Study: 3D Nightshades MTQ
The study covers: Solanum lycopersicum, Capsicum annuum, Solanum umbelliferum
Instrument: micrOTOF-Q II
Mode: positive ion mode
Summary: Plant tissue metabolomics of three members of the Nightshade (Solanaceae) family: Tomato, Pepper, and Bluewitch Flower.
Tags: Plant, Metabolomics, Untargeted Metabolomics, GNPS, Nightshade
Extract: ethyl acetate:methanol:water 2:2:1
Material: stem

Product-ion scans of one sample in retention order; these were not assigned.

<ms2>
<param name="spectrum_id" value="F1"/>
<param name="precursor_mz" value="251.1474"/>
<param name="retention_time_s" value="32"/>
<mz>234.115 164.045 163.043 145.031 136.049 135.046 117.036 107.049 89.037</mz>
<y>3 9 100 42 4 58 28 6 7</y>
</ms2>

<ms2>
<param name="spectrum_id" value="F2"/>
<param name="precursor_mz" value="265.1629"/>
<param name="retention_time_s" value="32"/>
<mz>178.061 177.059 149.062 146.033 145.031 134.040 121.031 117.035 106.042</mz>
<y>5 44 29 9 100 5 4 45 4</y>
</ms2>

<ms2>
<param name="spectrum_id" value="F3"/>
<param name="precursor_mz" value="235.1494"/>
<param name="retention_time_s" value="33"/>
<mz>218.121 163.042 148.051 147.046 145.031 135.043 120.057 119.051 91.054</mz>
<y>5 4 16 100 4 3 12 77 13</y>
</ms2>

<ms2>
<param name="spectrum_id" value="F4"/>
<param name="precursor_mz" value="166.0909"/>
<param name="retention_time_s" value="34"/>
<mz>121.086 120.081 107.050 103.056 93.067 91.056</mz>
<y>15 100 7 38 4 8</y>
</ms2>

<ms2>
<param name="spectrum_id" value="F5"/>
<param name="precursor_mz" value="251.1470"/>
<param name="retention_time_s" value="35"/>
<mz>164.043 163.042 145.029 136.049 135.045 117.035 107.048 89.036</mz>
<y>7 100 39 5 61 29 5 5</y>
</ms2>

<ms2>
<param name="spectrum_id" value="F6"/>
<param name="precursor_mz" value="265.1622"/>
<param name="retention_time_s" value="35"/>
<mz>248.131 178.058 177.057 163.037 150.063 149.061 146.032 145.029 135.043 134.035 121.031 117.034</mz>
<y>10 6 56 4 3 12 6 100 3 4 4 31</y>
</ms2>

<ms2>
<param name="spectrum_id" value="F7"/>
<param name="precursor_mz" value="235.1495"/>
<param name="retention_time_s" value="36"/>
<mz>218.116 163.039 148.045 147.044 145.025 135.045 120.055 119.050 91.052</mz>
<y>4 9 16 100 4 6 4 57 12</y>
</ms2>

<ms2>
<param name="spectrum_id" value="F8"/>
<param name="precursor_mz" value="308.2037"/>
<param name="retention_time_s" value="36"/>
<mz>308.200 291.173 252.096 251.094 237.846 234.115 232.061 220.104 177.052 175.044 164.044 163.040 149.057 145.033 135.047 123.046 117.040</mz>
<y>6 15 7 41 8 5 7 30 13 5 17 100 8 17 15 10 9</y>
</ms2>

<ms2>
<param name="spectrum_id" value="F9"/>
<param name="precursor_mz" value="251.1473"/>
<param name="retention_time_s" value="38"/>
<mz>164.043 163.042 145.030 136.049 135.045 123.047 117.035 107.049 89.037</mz>
<y>8 100 34 5 46 4 25 4 4</y>
</ms2>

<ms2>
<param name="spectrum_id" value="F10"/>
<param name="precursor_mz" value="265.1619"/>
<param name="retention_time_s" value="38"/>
<mz>178.061 177.057 163.040 150.065 149.060 146.035 145.030 135.041 134.034 121.031 117.036 89.036</mz>
<y>4 66 3 4 28 12 100 5 7 10 45 7</y>
</ms2>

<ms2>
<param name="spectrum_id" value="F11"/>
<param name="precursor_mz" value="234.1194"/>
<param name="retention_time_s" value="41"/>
<mz>221.862 164.042 163.045 148.050 147.047 146.053 145.030 135.044 119.048 117.033 111.056</mz>
<y>6 6 10 10 100 4 11 6 76 6 6</y>
</ms2>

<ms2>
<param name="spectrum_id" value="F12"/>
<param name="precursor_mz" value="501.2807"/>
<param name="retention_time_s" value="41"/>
<mz>483.263 252.145 251.141 234.115 164.043 163.041</mz>
<y>3 18 87 23 7 100</y>
</ms2>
